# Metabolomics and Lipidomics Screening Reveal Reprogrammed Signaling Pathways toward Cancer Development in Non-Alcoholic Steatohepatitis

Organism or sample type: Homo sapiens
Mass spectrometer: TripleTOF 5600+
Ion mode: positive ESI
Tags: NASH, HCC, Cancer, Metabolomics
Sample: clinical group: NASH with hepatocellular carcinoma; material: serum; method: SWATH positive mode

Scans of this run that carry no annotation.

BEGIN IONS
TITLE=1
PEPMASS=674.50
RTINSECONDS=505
669.3110 100
670.3139 36
671.3127 15
653.3381 15
650.3966 8
655.7570 7
655.2823 7
654.3462 6
672.3152 5
656.4077 5
651.3903 4
489.2315 4
656.0733 4
663.3797 4
END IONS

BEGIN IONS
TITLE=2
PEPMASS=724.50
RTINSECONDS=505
713.3356 100
697.4286 65
714.3545 61
705.4180 53
692.7624 46
719.4082 44
721.4227 43
710.4289 42
722.4180 42
693.4272 41
693.0916 40
706.4160 38
700.4235 36
715.4266 35
END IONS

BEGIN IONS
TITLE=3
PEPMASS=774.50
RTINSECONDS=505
757.3645 100
761.4728 82
767.1410 66
752.9643 65
753.4680 62
758.3913 57
767.4710 54
752.4554 48
766.4724 47
751.4379 46
761.8051 45
766.8090 44
760.9644 37
753.9643 37
END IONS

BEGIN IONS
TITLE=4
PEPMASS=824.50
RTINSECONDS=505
808.5009 100
810.5142 87
816.4997 84
809.0024 74
817.0002 64
817.4944 61
811.5074 58
809.5008 57
807.4780 55
803.8245 53
804.1610 50
804.4935 49
820.4650 40
794.4885 38
END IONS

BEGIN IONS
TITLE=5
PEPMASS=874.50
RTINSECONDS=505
864.5308 100
872.5308 87
864.0321 86
872.0306 81
863.4324 65
865.0293 62
850.5121 43
855.4999 42
871.5264 41
854.4809 39
853.4990 34
862.4996 31
855.9951 30
854.9902 28
END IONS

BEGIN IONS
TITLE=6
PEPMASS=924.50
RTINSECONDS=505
920.4650 100
921.4590 81
919.5655 49
920.0701 40
907.4460 38
922.4564 36
902.4948 35
901.9982 27
905.5429 26
908.4610 26
903.5122 25
904.5284 24
910.4027 23
921.5668 22
END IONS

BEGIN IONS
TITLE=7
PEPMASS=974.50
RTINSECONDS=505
959.5464 100
957.5389 85
958.5421 76
960.5509 65
966.5466 60
958.0313 58
952.5625 49
961.5689 49
964.5368 39
959.0467 38
950.5547 38
951.5518 37
965.5243 34
951.0609 32
END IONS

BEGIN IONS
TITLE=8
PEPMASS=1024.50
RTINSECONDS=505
1005.5826 100
1013.5674 94
1014.0759 94
1014.5764 94
1013.0724 88
1006.0912 78
1015.5841 73
1006.5901 60
1005.0712 55
1007.5799 44
1007.0972 44
984.1033 41
1022.5917 41
1021.5727 41
END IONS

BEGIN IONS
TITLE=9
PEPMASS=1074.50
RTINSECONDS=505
1051.4907 100
1058.4091 91
1059.4015 90
1054.6278 76
1070.6130 69
1050.4821 56
1055.6136 50
1068.6052 36
1052.4816 32
1069.6069 31
1060.4031 30
1070.0981 29
1071.5573 27
1061.6179 27
END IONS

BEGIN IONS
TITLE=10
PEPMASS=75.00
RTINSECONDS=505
59.0487 100
61.0366 26
69.0433 23
72.0798 8
70.0629 7
57.0342 7
53.0006 6
60.0786 6
60.0484 5
68.0487 4
53.0352 4
65.0375 4
51.0208 3
61.0252 3
END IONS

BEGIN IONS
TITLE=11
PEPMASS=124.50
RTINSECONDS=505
118.0844 100
58.0642 82
59.0482 22
73.0641 21
59.0709 19
65.0380 19
77.0370 13
51.0210 13
121.0283 12
115.0643 12
70.0634 11
72.0804 10
55.0532 10
91.0546 10
END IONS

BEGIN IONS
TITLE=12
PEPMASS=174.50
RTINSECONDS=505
149.0249 100
135.0458 96
162.1120 90
163.0397 58
157.0894 44
135.1042 41
156.0785 39
91.0563 37
105.0713 37
170.0993 36
130.0785 36
128.0595 35
149.1217 35
152.0743 34
END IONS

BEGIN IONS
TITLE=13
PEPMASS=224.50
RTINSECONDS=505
105.0010 100
161.0627 91
149.0235 19
205.1577 17
204.1043 15
143.0511 13
115.0583 8
130.0310 7
159.0681 7
162.0656 6
206.1631 6
165.0525 6
58.9946 6
57.0693 6
END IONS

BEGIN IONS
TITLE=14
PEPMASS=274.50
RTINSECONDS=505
149.0230 100
104.9994 49
161.0633 34
272.0927 24
250.1112 21
130.0441 16
257.1500 9
227.0690 9
106.9949 8
205.0865 7
233.0824 7
162.0669 6
150.0263 6
251.1132 6
END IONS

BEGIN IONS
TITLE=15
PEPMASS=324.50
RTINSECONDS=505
133.0851 100
89.0583 85
296.1833 80
316.1792 56
177.1105 46
296.6837 33
221.1378 25
315.1333 23
155.0964 19
316.6793 18
304.6976 18
87.0435 12
310.0471 11
73.0275 11
END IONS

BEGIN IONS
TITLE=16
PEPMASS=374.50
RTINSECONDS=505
133.0858 100
89.0579 93
149.0231 78
355.0681 73
267.0009 69
355.2353 65
371.2286 58
368.7262 55
310.0486 54
371.1116 53
360.2089 50
87.0436 46
177.1138 45
359.1594 42
END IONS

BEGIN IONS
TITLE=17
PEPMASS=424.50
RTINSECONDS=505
413.2359 100
405.7628 81
133.0853 72
89.0592 67
415.2561 66
416.2684 49
419.2312 45
177.1125 44
421.7509 42
396.7567 40
409.1929 40
406.2684 39
395.2284 38
207.0343 37
END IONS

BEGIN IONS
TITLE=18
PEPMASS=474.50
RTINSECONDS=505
461.2977 100
341.0175 86
459.2765 83
133.0851 57
445.1227 55
435.2481 42
429.0844 39
453.2124 33
221.0851 33
460.2852 33
461.7988 31
472.2828 31
342.0145 29
455.2597 28
END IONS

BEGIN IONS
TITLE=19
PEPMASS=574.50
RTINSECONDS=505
564.3566 100
547.3312 86
565.3613 63
548.3343 36
133.0850 31
569.3137 23
566.3607 22
177.1117 20
89.0583 14
572.3618 12
543.2995 11
560.3279 10
549.3312 9
570.3237 9
END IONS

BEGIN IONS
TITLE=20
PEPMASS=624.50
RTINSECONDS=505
591.3561 100
608.3817 98
609.3863 76
613.3412 66
592.3629 64
133.0842 46
610.3901 36
177.1111 35
604.3546 30
587.3271 25
614.3466 19
593.3631 16
89.0581 15
221.1373 13
END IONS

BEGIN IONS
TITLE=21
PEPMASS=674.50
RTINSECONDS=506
669.3073 100
670.3139 34
671.3126 17
653.3345 17
655.2811 11
655.7812 11
650.3953 10
489.2319 8
672.3096 6
654.3380 6
666.2714 5
656.2885 5
289.1517 5
418.1932 5
END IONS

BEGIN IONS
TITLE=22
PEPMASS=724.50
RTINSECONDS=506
713.3395 100
705.4202 39
719.4077 37
714.3478 35
721.4236 31
715.4186 31
706.4103 27
722.4258 27
697.4267 25
704.4296 24
716.3889 23
710.4360 23
720.4185 21
707.4100 21
END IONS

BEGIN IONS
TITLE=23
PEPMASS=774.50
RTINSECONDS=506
757.3668 100
758.3843 72
761.4668 69
767.4713 60
752.9625 59
767.1364 58
766.8065 57
753.4694 54
752.4534 41
766.4717 40
760.4636 38
760.9637 35
762.4539 35
751.4374 33
END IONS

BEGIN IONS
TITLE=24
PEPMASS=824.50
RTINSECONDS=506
808.4930 100
810.5060 77
808.9977 72
816.4926 72
804.4827 66
816.9949 64
804.1594 60
809.4929 58
817.4901 56
818.4741 51
803.8259 49
811.5016 47
812.4810 45
815.4797 40
END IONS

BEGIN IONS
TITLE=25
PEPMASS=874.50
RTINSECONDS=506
864.5374 100
872.5356 87
864.0328 81
872.0320 79
863.4446 67
850.5128 54
865.0325 53
862.4988 48
855.5012 47
865.5268 45
854.4871 41
843.0211 40
863.0226 40
870.5087 40
END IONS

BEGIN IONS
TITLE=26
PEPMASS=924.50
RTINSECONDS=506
920.4630 100
921.4500 85
922.4488 44
919.5582 37
920.0648 34
907.4464 30
902.5078 23
909.4946 22
902.9998 22
905.5507 21
903.4973 20
904.5287 18
902.0029 16
908.4595 16
END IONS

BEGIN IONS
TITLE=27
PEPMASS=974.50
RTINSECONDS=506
959.5549 100
957.5385 89
958.5472 82
960.5474 68
958.0427 52
961.5491 45
966.5511 40
960.0695 39
951.5030 38
950.5446 38
959.0342 37
972.5521 37
951.0560 33
966.0371 32
END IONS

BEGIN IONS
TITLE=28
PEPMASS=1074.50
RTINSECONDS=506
1051.4781 100
1050.4795 49
1052.4805 39
1058.4014 21
1072.4579 20
1059.4095 18
1054.6125 17
1071.5900 14
1070.6150 14
1055.6398 14
1053.4879 13
1060.3981 10
1069.5972 10
1039.1433 9
END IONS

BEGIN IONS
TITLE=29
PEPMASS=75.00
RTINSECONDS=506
59.0490 100
69.0441 28
61.0328 24
70.0628 11
60.0792 11
53.0007 10
60.0413 8
58.0719 7
72.0791 6
55.0511 5
73.0625 5
53.0393 4
51.0213 4
57.0568 4
END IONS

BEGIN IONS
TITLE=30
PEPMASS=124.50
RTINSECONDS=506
118.0881 100
58.0656 58
59.0726 20
73.0660 18
59.0500 17
65.0404 16
119.0883 11
121.0304 10
55.0535 9
84.9605 8
72.0813 8
70.0677 7
122.0955 7
77.0398 6
END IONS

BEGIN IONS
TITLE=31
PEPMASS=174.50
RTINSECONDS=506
162.1141 100
149.0237 82
135.0437 77
157.0985 42
143.0801 41
163.0396 40
73.0652 38
170.0989 36
135.1020 36
158.0978 33
149.1176 33
155.1109 31
150.0282 30
133.0648 30
END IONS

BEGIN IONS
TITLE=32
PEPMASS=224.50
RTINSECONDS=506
105.0007 100
161.0631 57
205.1581 12
149.0252 12
130.0326 10
115.0578 9
143.0524 8
204.1050 8
220.1811 7
58.9952 6
159.0696 6
57.0708 6
93.0706 5
129.0719 5
END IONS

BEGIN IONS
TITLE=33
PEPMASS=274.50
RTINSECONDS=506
149.0225 100
105.0001 35
161.0633 27
272.0919 24
250.1089 17
130.0479 14
257.1472 12
150.0260 8
227.0713 8
233.0865 7
205.0870 7
251.1182 7
143.0544 6
162.0673 6
END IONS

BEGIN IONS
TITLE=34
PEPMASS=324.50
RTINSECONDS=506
89.0594 100
133.0857 84
296.1838 53
316.1825 34
177.1120 33
296.6844 29
87.0435 22
273.1218 21
73.0282 17
315.1354 15
316.6822 15
69.0329 13
310.0444 13
309.1877 13
END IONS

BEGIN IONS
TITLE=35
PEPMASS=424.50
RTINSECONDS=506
133.0849 100
415.2534 83
413.2410 82
416.2583 79
89.0578 72
405.7599 72
406.2658 66
413.7430 47
399.2485 44
421.7513 43
221.0817 40
177.1152 38
419.1982 37
295.1065 36
END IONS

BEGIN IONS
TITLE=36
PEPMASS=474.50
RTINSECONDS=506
461.2925 100
341.0176 71
459.2816 65
461.7961 52
445.1212 52
452.2860 39
455.2538 37
133.0841 36
435.2502 31
460.2927 30
446.1207 29
447.1188 29
429.0844 28
89.0582 27
END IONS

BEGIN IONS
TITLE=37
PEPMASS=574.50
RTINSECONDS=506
564.3607 100
547.3347 92
565.3649 61
548.3384 35
133.0857 34
569.3161 29
566.3641 20
177.1119 19
89.0582 15
570.3204 14
560.3300 13
572.3630 11
543.3051 11
549.3413 9
END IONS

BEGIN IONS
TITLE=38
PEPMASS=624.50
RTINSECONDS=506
591.3568 100
608.3816 93
609.3872 67
613.3413 61
592.3633 49
133.0838 38
610.3912 33
177.1115 30
604.3530 25
587.3267 20
614.3452 17
89.0579 14
593.3614 12
605.3595 11
END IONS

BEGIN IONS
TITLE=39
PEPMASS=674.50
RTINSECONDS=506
669.3096 100
670.3141 33
653.3354 18
671.3135 16
655.2820 15
655.7802 12
489.2301 11
650.3951 9
654.3442 7
666.2740 6
289.1509 6
672.3187 6
650.7358 5
418.1939 5
END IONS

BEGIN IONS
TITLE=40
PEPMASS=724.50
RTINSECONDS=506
713.3387 100
714.3447 38
719.4171 28
705.4216 28
721.4203 27
715.3395 22
706.4164 22
697.4272 21
708.4169 20
710.4310 19
716.4119 18
704.4214 18
700.4208 18
707.4120 17
END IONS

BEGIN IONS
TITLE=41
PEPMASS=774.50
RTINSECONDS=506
757.3629 100
767.4734 62
761.4680 60
752.9609 53
753.4614 53
767.1381 50
766.8012 46
758.3779 46
766.4650 44
762.4575 40
761.8034 37
762.1375 33
752.4528 30
760.9608 29
END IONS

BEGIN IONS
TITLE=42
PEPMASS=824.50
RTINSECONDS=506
808.4924 100
808.9963 92
816.4866 69
804.4908 66
803.8254 65
810.5045 63
809.4877 62
804.1593 57
816.9958 50
817.4770 49
811.4951 49
803.4889 48
819.4377 45
807.4836 42
END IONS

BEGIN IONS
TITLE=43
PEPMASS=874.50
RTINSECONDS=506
864.5338 100
864.0358 96
872.5384 83
872.0309 78
863.4277 71
854.4706 62
865.0363 60
869.5005 44
850.5225 42
861.4815 40
843.5224 40
855.5103 37
854.9918 37
856.4747 35
END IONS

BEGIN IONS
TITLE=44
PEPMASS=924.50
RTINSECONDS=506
921.4561 100
920.4691 80
922.4432 54
907.4559 41
919.5643 35
920.0719 34
902.5045 26
905.5550 25
902.0039 23
908.4724 21
903.5082 20
920.5648 20
921.5739 19
915.5381 19
END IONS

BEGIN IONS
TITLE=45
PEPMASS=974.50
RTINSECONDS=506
959.5330 100
957.5385 67
958.5373 62
951.5086 61
958.0370 56
960.5349 54
961.5685 53
966.5225 41
959.0418 38
965.5378 36
953.5621 34
954.5684 29
967.0367 27
966.3392 27
END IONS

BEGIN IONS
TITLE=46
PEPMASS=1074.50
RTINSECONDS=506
1051.4812 100
1050.4827 52
1052.4878 35
1072.4615 15
1053.4794 12
1058.4109 11
1070.6039 11
1054.6346 11
1059.3953 10
1071.5929 7
1069.1050 6
1069.6135 6
1060.6200 6
1060.4135 6
END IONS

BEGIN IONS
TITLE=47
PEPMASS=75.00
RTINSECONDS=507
59.0505 100
69.0453 28
60.0469 16
70.0630 12
53.0030 10
72.0822 10
55.0562 9
60.0816 8
73.0644 6
58.0670 3
57.0598 3
END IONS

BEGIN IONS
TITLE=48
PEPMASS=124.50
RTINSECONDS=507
118.0870 100
58.0661 49
59.0500 25
59.0730 16
121.0302 14
73.0653 13
65.0395 13
72.0804 11
107.0752 8
122.0970 6
79.0553 6
71.0504 6
60.0448 5
55.0543 5
END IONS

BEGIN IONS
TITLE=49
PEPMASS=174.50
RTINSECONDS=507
149.0240 100
162.1133 90
135.0466 71
120.0805 46
163.0396 43
115.0544 42
73.0645 42
84.9605 39
93.0680 36
79.0545 35
59.0519 34
91.0544 34
165.0674 31
107.0502 29
END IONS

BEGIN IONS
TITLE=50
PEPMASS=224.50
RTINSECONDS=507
104.9989 100
161.0623 88
205.1573 28
149.0227 20
143.0509 19
204.1020 14
220.1817 8
162.0660 7
159.0655 7
57.0688 7
130.0284 7
165.0532 6
115.0574 6
176.0359 6
END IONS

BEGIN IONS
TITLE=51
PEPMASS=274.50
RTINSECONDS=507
149.0234 100
104.9998 41
161.0629 27
272.0928 21
250.1111 15
130.0488 11
257.1502 9
227.0719 8
150.0257 8
205.0862 8
251.1154 6
106.9939 5
57.0695 5
147.0784 5
END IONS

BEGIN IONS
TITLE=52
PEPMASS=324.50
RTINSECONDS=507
133.0851 100
89.0599 82
296.1833 69
177.1115 57
316.1774 54
315.1406 25
296.6812 24
199.1270 20
273.1217 19
155.0978 19
87.0436 19
274.1068 17
304.6949 16
221.1370 15
END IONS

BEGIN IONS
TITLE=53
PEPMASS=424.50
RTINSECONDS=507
133.0852 100
415.2565 58
89.0591 50
413.2432 44
177.1117 36
421.7577 34
403.2308 32
371.2219 31
155.0691 31
396.7523 30
405.7602 30
199.0980 28
295.1036 27
411.2634 27
END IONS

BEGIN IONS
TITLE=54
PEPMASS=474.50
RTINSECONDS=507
461.2916 100
341.0159 64
445.1137 58
133.0841 50
461.7973 50
429.0820 48
459.2779 46
435.2539 41
452.2849 41
89.0586 40
472.2760 32
453.3446 28
342.0216 27
263.1381 27
END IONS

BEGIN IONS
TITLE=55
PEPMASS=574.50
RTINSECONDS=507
564.3569 100
547.3332 82
565.3608 52
569.3127 35
133.0856 31
548.3339 27
177.1120 17
89.0597 14
566.3629 14
570.3209 14
572.3618 13
560.3278 11
543.2993 10
549.3331 9
END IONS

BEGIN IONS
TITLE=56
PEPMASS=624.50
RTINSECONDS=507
591.3597 100
608.3853 96
609.3909 69
613.3425 55
592.3644 46
133.0858 40
610.3934 31
177.1127 30
604.3578 27
587.3320 21
614.3466 18
89.0585 13
605.3577 11
593.3636 11
END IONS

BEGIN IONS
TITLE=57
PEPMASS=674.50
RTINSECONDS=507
669.3090 100
670.3117 30
653.3364 18
671.3105 16
655.2820 11
655.7753 9
650.3952 8
654.3555 7
489.2283 7
672.3156 6
289.1511 5
666.2711 4
418.1925 4
651.3939 4
END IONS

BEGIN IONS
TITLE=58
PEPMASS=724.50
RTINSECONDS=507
713.3360 100
714.3415 30
719.4111 17
715.3354 14
705.4178 14
721.4183 13
709.4150 11
706.4136 11
697.4279 11
708.4206 11
722.4132 11
707.4162 11
701.4112 10
720.4000 10
END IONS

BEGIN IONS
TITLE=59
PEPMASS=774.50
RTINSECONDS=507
757.3638 100
761.4650 50
767.4704 45
753.4560 45
767.1336 44
752.9602 41
766.8022 40
758.3745 40
766.4678 34
752.4554 33
761.8040 32
760.9572 30
753.9575 30
762.4571 28
END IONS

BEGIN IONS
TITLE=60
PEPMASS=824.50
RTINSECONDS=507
808.4966 100
804.4921 88
816.4938 79
808.9989 78
804.1618 76
817.4936 64
810.5098 64
811.4846 60
803.8275 60
809.4940 60
806.4766 57
805.4694 55
807.4885 53
816.9955 52
END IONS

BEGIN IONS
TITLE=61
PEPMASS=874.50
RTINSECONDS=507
864.0319 100
864.5309 98
872.5331 96
872.0289 74
865.0304 62
855.4880 55
863.5093 48
871.5310 47
870.5232 41
865.5176 41
866.5146 38
863.4304 37
850.5275 37
851.5038 36
END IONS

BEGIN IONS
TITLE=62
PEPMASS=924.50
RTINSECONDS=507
920.4688 100
921.4458 87
907.4481 58
922.4482 41
919.5636 40
920.0658 36
908.4604 32
903.4990 29
902.9919 24
905.5375 24
902.5100 22
910.4996 19
909.4779 18
902.0006 18
END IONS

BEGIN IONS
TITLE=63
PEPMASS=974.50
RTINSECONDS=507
959.5372 100
958.5456 81
960.5389 80
951.5209 72
957.5369 58
966.5372 46
965.5179 45
958.0312 44
952.5299 41
953.5662 38
959.0450 38
967.5266 36
959.3836 35
961.5679 34
END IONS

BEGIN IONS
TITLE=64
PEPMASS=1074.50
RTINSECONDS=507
1051.4772 100
1050.4750 56
1052.4833 36
1072.4490 15
1053.4912 12
1054.6331 10
1059.4058 10
1058.4026 9
1070.6094 7
1055.6241 6
1071.5908 6
1069.6007 6
1068.5968 5
1069.0930 5
END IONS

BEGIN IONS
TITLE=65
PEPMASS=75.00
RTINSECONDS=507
59.0503 100
60.0543 18
69.0452 17
53.0026 16
61.0290 13
55.0525 7
53.0381 6
70.0663 5
73.0642 5
72.0827 4
56.0495 3
END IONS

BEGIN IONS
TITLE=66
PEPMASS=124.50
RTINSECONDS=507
118.0867 100
58.0656 70
59.0499 29
65.0386 24
77.0396 22
73.0667 21
59.0725 20
119.0876 18
72.0841 16
79.0555 16
121.0314 16
91.0551 15
109.0099 14
60.0483 11
END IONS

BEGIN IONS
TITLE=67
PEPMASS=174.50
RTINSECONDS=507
135.0430 100
162.1120 79
149.0235 71
73.0662 50
121.0295 42
55.0543 41
157.0848 36
77.0389 35
59.0490 31
88.0230 31
163.1213 29
163.0406 29
115.0542 29
120.0817 29
END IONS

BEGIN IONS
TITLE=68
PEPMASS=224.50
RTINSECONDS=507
104.9993 100
161.0622 59
149.0229 11
205.1580 11
204.1048 11
143.0496 7
130.0319 7
162.0629 7
159.0623 6
91.0527 6
57.0690 5
129.0685 5
93.0681 5
145.1019 5
END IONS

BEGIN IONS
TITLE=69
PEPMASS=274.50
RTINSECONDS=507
149.0234 100
104.9995 25
161.0630 17
272.0939 12
150.0272 11
250.1119 10
130.0487 9
257.1505 6
205.0872 6
227.0737 5
121.0285 4
251.1126 4
162.0673 4
233.0854 4
END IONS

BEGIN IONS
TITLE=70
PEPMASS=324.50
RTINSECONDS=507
133.0855 100
296.1837 85
316.1814 80
89.0583 75
177.1118 61
296.6858 27
316.6814 19
315.1332 19
301.1375 18
221.1361 18
317.1123 16
311.2065 16
304.6997 15
310.0499 15
END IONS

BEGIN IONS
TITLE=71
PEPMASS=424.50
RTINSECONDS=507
133.0850 100
415.2465 97
413.2403 95
89.0579 74
405.7561 54
403.2214 51
295.1045 45
406.2643 42
416.2508 42
177.1105 39
407.1686 38
409.1804 36
195.1146 32
396.7574 32
END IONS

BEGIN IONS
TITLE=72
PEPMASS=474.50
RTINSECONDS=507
461.2953 100
459.2803 78
435.2513 68
461.7942 67
445.1242 64
341.0163 63
453.2072 60
133.0855 57
455.2408 44
429.0907 44
452.2898 40
89.0597 39
446.1240 35
177.1141 33
END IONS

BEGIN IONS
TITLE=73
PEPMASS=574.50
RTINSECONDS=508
564.3574 100
547.3331 72
565.3605 41
133.0854 34
569.3142 34
548.3344 24
89.0583 18
177.1112 18
570.3215 13
566.3588 12
572.3617 11
572.8641 9
543.3033 9
560.3275 7
END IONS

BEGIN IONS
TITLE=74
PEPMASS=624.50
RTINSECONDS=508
608.3798 100
591.3528 99
609.3852 71
613.3368 54
592.3584 45
133.0838 40
610.3870 29
177.1103 29
604.3516 26
587.3208 22
614.3436 16
89.0581 14
605.3526 12
622.3647 11
END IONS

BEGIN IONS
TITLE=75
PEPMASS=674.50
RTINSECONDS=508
669.3068 100
670.3116 30
653.3348 18
671.3118 15
655.2803 12
655.7788 9
650.3940 8
489.2303 7
654.3342 6
672.3094 5
418.1910 4
289.1494 4
656.0688 4
651.3954 4
END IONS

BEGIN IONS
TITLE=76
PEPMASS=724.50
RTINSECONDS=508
713.3352 100
714.3355 36
715.3373 21
719.4141 8
721.4112 8
710.4314 7
705.4205 7
720.4166 6
697.4274 6
706.4069 5
716.3420 5
712.4209 4
704.4244 4
709.4062 4
END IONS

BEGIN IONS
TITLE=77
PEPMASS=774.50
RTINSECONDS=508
757.3632 100
761.4662 73
758.3749 68
767.1343 64
766.8027 62
766.4663 57
767.4700 55
752.9597 49
761.8013 48
762.4573 48
752.4452 46
753.4579 46
761.1283 36
760.9641 35
END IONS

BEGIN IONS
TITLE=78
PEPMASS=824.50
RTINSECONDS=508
808.5022 100
804.4924 89
804.1622 86
808.9991 80
803.8277 75
809.4992 73
816.4939 69
816.9929 69
810.5092 68
811.4930 65
807.4840 58
817.4868 54
798.4904 46
824.4984 46
END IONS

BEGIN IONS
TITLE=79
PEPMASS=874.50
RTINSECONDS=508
864.5249 100
864.0340 88
872.5303 78
863.4813 74
872.0269 62
850.5074 52
865.0244 52
865.4611 50
869.5068 40
843.0149 40
854.4800 39
862.5052 38
849.5175 37
871.5253 36
END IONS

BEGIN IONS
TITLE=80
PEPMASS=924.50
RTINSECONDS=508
921.4509 100
919.5648 63
920.4678 58
907.4544 57
920.0673 57
922.4460 50
920.5602 41
903.5089 35
910.5230 31
904.5626 30
908.4911 26
921.0585 25
905.5463 24
905.0651 23
END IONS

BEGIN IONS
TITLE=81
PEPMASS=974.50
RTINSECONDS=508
959.5364 100
957.5365 73
958.5353 72
951.5347 64
960.5546 58
961.5624 54
966.5367 47
953.5624 39
958.0344 38
952.5478 37
965.5453 35
959.0477 33
959.3889 33
966.0345 31
END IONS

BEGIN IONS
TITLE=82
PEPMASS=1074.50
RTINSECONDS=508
1051.4745 100
1050.4723 55
1052.4851 35
1072.4545 17
1053.4825 16
1054.6288 12
1058.4003 11
1059.3994 9
1070.6049 9
1071.5762 8
1055.6230 7
1061.1140 4
1068.6028 4
1069.6111 4
END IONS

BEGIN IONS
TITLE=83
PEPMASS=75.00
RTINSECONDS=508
59.0482 100
61.0344 21
69.0429 20
72.0805 16
60.0454 12
60.0793 11
53.0014 9
58.9938 8
53.0379 6
70.0639 5
67.0488 4
60.9867 4
58.0284 4
55.0533 4
END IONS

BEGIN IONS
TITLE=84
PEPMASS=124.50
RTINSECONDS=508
118.0851 100
58.0640 61
59.0485 28
73.0635 22
59.0720 22
65.0370 16
72.0804 15
109.0103 11
93.0552 10
91.0515 10
55.0523 10
121.0275 10
70.0645 9
57.0655 9
END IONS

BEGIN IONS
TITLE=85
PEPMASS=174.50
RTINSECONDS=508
149.0232 100
162.1146 75
157.0849 63
135.0452 48
163.0404 45
159.0741 45
170.0956 33
84.9583 32
73.0643 31
130.0686 28
156.0790 28
135.0970 28
133.0639 25
151.1113 25
END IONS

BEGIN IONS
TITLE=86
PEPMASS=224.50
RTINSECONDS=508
105.0005 100
161.0623 77
149.0208 25
205.1601 21
143.0523 12
204.1058 11
162.0640 8
130.0339 8
159.0652 8
176.0364 7
206.1557 7
220.1818 7
115.0581 6
91.0534 6
END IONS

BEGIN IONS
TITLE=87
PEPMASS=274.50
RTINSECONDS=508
149.0231 100
104.9985 33
161.0621 24
272.0927 17
130.0499 13
250.1129 13
150.0264 11
205.0878 9
227.0703 7
233.0848 7
106.9973 6
121.0299 6
257.1494 5
162.0650 5
END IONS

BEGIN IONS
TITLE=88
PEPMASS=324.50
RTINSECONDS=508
89.0580 100
133.0840 80
296.1800 38
316.1793 31
177.1100 31
73.0273 18
315.1521 16
87.0438 16
296.6816 15
69.0322 13
199.1219 13
273.1207 11
155.0980 11
316.6786 11
END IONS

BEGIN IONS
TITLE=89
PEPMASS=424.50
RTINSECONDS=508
133.0857 100
415.2561 93
413.2358 74
89.0579 57
403.2291 48
409.1893 47
405.1586 47
418.1883 44
395.2222 41
406.2666 38
177.1133 37
87.0419 37
414.2499 35
420.2289 34
END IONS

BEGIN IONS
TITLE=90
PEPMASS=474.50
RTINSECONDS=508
341.0199 100
461.2925 86
435.2510 82
133.0876 77
459.2824 74
445.1154 69
429.0924 62
461.7951 56
452.2906 50
446.1241 45
443.7672 45
89.0603 43
369.1247 40
177.1120 40
END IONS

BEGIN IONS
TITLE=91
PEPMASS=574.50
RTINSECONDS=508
564.3575 100
547.3323 79
565.3618 47
569.3129 35
133.0854 29
548.3346 25
572.3618 17
566.3587 16
177.1114 16
570.3159 14
89.0597 12
572.8625 12
560.3311 10
543.2974 9
END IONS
